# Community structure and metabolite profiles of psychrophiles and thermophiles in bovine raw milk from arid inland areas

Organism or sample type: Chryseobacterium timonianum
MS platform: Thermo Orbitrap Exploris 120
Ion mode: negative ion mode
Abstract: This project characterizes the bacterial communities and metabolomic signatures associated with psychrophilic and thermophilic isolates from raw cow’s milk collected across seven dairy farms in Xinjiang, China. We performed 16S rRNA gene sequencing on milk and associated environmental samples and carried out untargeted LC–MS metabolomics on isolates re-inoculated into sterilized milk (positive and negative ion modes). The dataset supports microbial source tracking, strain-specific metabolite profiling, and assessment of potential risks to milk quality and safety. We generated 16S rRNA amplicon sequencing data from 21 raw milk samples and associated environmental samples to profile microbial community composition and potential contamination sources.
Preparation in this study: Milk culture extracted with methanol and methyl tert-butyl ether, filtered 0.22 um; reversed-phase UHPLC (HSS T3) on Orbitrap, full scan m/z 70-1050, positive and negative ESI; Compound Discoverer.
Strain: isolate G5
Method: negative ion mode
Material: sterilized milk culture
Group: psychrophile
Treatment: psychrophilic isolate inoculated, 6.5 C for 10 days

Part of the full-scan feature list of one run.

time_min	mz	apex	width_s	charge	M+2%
0.53	425.0706	1.3e4	10	-	-
0.54	173.0356	1.9e4	9	-	-
0.54	174.9474	1.4e4	9	-	-
0.54	132.9236	2.9e4	13	-	-
0.54	220.9603	1.7e4	12	-	-
0.54	115.9209	1.3e4	15	-	-
0.54	361.0269	1.3e4	4	-	-
0.54	426.9860	1.2e4	10	-	-
0.55	425.9892	1.8e4	10	-	-
0.56	101.0246	1.1e5	1	-	-
0.56	351.8705	2.0e4	5	-	-
0.56	194.8875	1.5e4	2	-	-
0.56	255.9684	1.3e4	3	-	-
0.57	348.0119	4.5e4	34	-	-
0.57	116.9237	1.6e4	5	-	-
0.58	210.9007	1.4e4	9	-	-
0.59	116.9233	1.6e4	7	-	-
0.60	114.9343	1.2e5	8	-	-
0.60	473.8917	1.4e4	15	-	-
0.60	112.0042	1.2e4	15	-	-
0.60	201.1132	1.2e4	5	-	-
0.61	330.9989	2.6e4	10	-	-
0.61	303.0037	1.3e4	11	-	-
0.62	214.9494	2.4e4	15	-	-
0.63	100.9338	3.9e4	19	-	-
0.63	276.8780	1.2e4	4	-	-
0.64	315.0212	1.3e4	22	-	-
0.64	129.0559	1.5e5	6	-	-
0.64	192.9289	1.4e4	11	-	-
0.64	157.0871	1.2e4	10	-	-
0.64	288.9370	1.7e4	12	-	-
0.64	201.1133	1.4e4	5	-	-
0.65	471.8916	1.5e4	7	-	-
0.65	145.0984	1.4e4	20	-	-
0.65	301.9678	1.2e4	8	-	-
0.65	112.9374	8.7e4	1	-	-
0.66	304.9143	1.9e4	18	-	-
0.66	320.9900	1.2e4	3	-	-
0.66	138.9708	1.5e4	4	-	-
0.66	110.0250	1.5e4	5	-	-
0.66	154.9658	1.2e4	7	-	-
0.66	372.8083	1.2e4	4	-	-
0.67	112.9374	1.8e5	2	-	-
0.67	170.9429	8.2e4	2	-	-
0.67	468.8923	1.5e4	18	-	-
0.67	168.9636	1.5e4	1	-	-
0.67	116.9234	1.3e4	1	-	-
0.67	184.9585	1.3e5	2	-	-
0.67	168.9815	2.5e4	2	-	-
0.67	356.0193	2.3e4	8	-	-
0.67	394.8678	2.1e4	5	-	-
0.67	192.8942	1.9e4	2	-	-
0.67	298.9174	1.6e4	3	-	-
0.67	195.9147	1.4e4	4	-	-
0.67	396.8656	1.2e4	15	-	-
0.68	186.9545	1.4e4	2	-	-
0.68	117.0195	4.2e4	18	-	-
0.68	173.0381	1.7e4	4	-	-
0.69	194.9247	1.6e4	2	-	-
0.70	474.8909	2.2e4	9	-	-
0.70	173.0361	1.8e4	6	-	-
0.70	271.8969	1.5e4	24	-	-
0.70	373.0075	1.7e4	4	-	-
0.70	351.8704	1.7e4	1	-	-
0.71	492.9016	2.0e4	3	-	-
0.71	490.9014	1.3e4	29	-	-
0.71	286.9122	1.2e5	3	-	-
0.71	349.0065	3.8e4	2	-	-
0.71	220.9563	2.7e4	2	-	-
0.71	201.9496	1.4e4	1	-	-
0.72	352.8559	1.6e5	1	1	71
0.72	209.9344	8.7e4	4	-	-
0.72	142.9790	2.2e4	1	-	-
0.72	312.8979	1.7e5	1	1	-
0.72	370.8772	1.3e5	1	-	-
0.72	428.9796	1.0e5	2	1	-
0.72	374.8599	8.7e4	1	-	-
0.72	277.8748	4.5e4	2	-	-
0.72	284.9148	3.8e4	1	-	-
0.72	282.9205	3.3e4	2	-	-
0.72	278.8714	2.6e4	1	-	-
0.72	350.8718	1.9e4	2	-	-
0.73	318.8851	1.6e5	1	1	27
0.73	276.8748	1.6e5	2	-	-
0.73	376.8559	1.6e5	1	1	62
0.73	240.9087	1.5e5	1	-	-
0.73	177.9032	1.3e5	3	-	-
0.73	180.9411	1.0e5	1	-	-
0.73	258.9197	9.0e4	2	-	-
0.73	215.8770	8.8e4	3	-	-
0.73	289.9075	7.3e4	2	-	-
0.73	211.9304	6.9e4	3	-	-
0.73	276.8855	6.1e4	1	-	-
0.73	257.9222	6.0e4	1	-	-
0.73	295.8960	4.2e4	1	-	-
0.73	352.8671	4.2e4	1	-	-
0.73	462.0924	3.7e4	4	-	-
0.73	144.9776	3.5e4	1	-	-
0.73	224.9477	3.5e4	1	-	-
0.73	372.8749	3.4e4	1	-	-
0.73	296.8830	3.3e4	1	-	-
0.73	298.8788	3.2e4	1	-	-
0.73	429.1254	1.9e4	3	-	-
0.73	156.9431	1.2e5	1	-	-
0.73	213.9258	1.1e5	2	-	-
0.73	255.9264	1.1e5	2	-	-
0.73	216.9190	9.2e4	1	-	-
0.73	122.9697	8.9e4	1	-	-
0.73	179.9447	6.9e4	1	-	-
0.73	309.1196	6.5e4	3	-	-
0.73	202.9458	5.9e4	3	-	-
0.73	215.9222	5.6e4	1	-	-
0.73	158.9389	4.8e4	1	-	-
0.73	235.9202	4.4e4	2	-	-
0.73	351.0022	3.8e4	1	-	-
0.73	275.8885	3.7e4	9	-	-
0.73	280.9245	2.8e4	1	-	-
0.73	332.9910	2.7e4	2	-	-
0.73	304.9462	2.5e4	1	-	-
0.73	204.8255	2.4e4	2	-	-
0.73	104.0355	2.4e4	1	-	-
0.73	155.0464	2.3e4	3	-	-
0.73	173.0820	2.2e4	3	-	-
0.73	379.9089	2.1e4	3	-	-
0.73	260.9150	1.8e4	1	-	-
0.73	165.0407	1.6e4	3	-	-
0.74	174.8610	1.8e5	2	-	-
0.74	276.9319	1.8e5	2	-	-
0.74	312.9087	1.6e5	2	1	61
0.74	254.9387	1.5e5	1	-	-
0.74	281.0881	1.5e5	2	1	-
0.74	329.9229	1.4e5	2	-	-
0.74	260.8394	1.4e5	1	-	-
0.74	354.9121	1.3e5	2	1	-
0.74	155.8658	1.3e5	2	-	-
0.74	356.9155	1.3e5	2	1	47
0.74	235.8005	1.3e5	1	-	-
0.74	248.9707	1.2e5	1	-	-
0.74	351.9131	1.2e5	2	-	-
0.74	352.9113	1.1e5	2	-	-
0.74	267.0725	1.1e5	1	-	-
0.74	197.9581	1.1e5	2	-	-
0.74	179.8609	1.0e5	2	-	-
0.74	421.0659	9.9e4	3	-	-
0.74	146.8669	9.3e4	2	-	-
0.74	230.9601	9.2e4	1	-	-
0.74	144.8697	8.9e4	2	-	-
0.74	259.8349	7.8e4	2	-	-
0.74	309.8563	7.5e4	2	-	-
0.74	138.8902	7.4e4	3	-	-
0.74	251.9454	7.3e4	2	-	-
0.74	153.0195	7.3e4	3	-	-
0.74	262.8362	7.1e4	1	-	-
0.74	234.9311	7.1e4	2	-	-
0.74	130.8894	6.7e4	2	-	-
0.74	306.8574	6.6e4	2	-	-
0.74	253.9418	5.8e4	2	-	-
0.74	200.9504	5.6e4	2	-	-
0.74	337.0782	5.5e4	2	-	-
0.74	140.9858	5.4e4	2	-	-
0.74	199.9540	5.2e4	2	-	-
0.74	308.0990	5.0e4	2	-	-
0.74	179.8565	4.9e4	2	-	-
0.74	180.8560	4.7e4	1	-	-
0.74	302.9284	4.7e4	2	-	-
0.74	228.9644	4.5e4	1	-	-
0.74	311.9123	4.5e4	2	-	-
0.74	174.0411	3.9e4	2	-	-
0.74	380.9058	3.8e4	2	-	-
0.74	174.8397	3.7e4	3	-	-
0.74	394.8768	3.7e4	1	-	-
0.74	275.9355	3.6e4	2	-	-
0.74	392.9129	3.5e4	5	-	-
0.74	130.9575	3.5e4	1	-	-
0.74	175.0249	3.4e4	3	-	-
0.74	250.8435	3.4e4	1	-	-
0.74	149.0457	3.4e4	2	-	-
0.74	137.8738	3.3e4	2	-	-
0.74	434.8935	3.3e4	1	-	-
0.74	416.9257	3.2e4	5	-	-
0.74	301.9320	3.1e4	1	-	-
0.74	433.0413	3.0e4	2	-	-
0.74	152.8722	2.9e4	2	-	-
0.74	159.0413	2.9e4	1	-	-
0.74	160.8422	2.8e4	3	-	-
0.74	186.9859	2.7e4	1	-	-
0.74	111.0089	2.6e4	2	-	-
0.74	277.9315	2.6e4	2	-	-
0.74	245.0435	2.6e4	2	-	-
0.74	145.0144	2.6e4	3	-	-
0.74	145.0620	2.5e4	1	-	-
0.74	162.0412	2.4e4	2	-	-
0.74	183.0067	2.4e4	2	-	-
0.74	186.0773	2.3e4	3	-	-
0.74	157.8629	2.0e4	1	-	-
0.74	161.8423	2.0e4	2	-	-
0.74	118.8997	1.9e4	2	-	-
0.74	308.9069	1.9e4	2	-	-
0.74	185.0092	1.9e4	6	-	-
0.74	157.0144	1.9e4	3	-	-
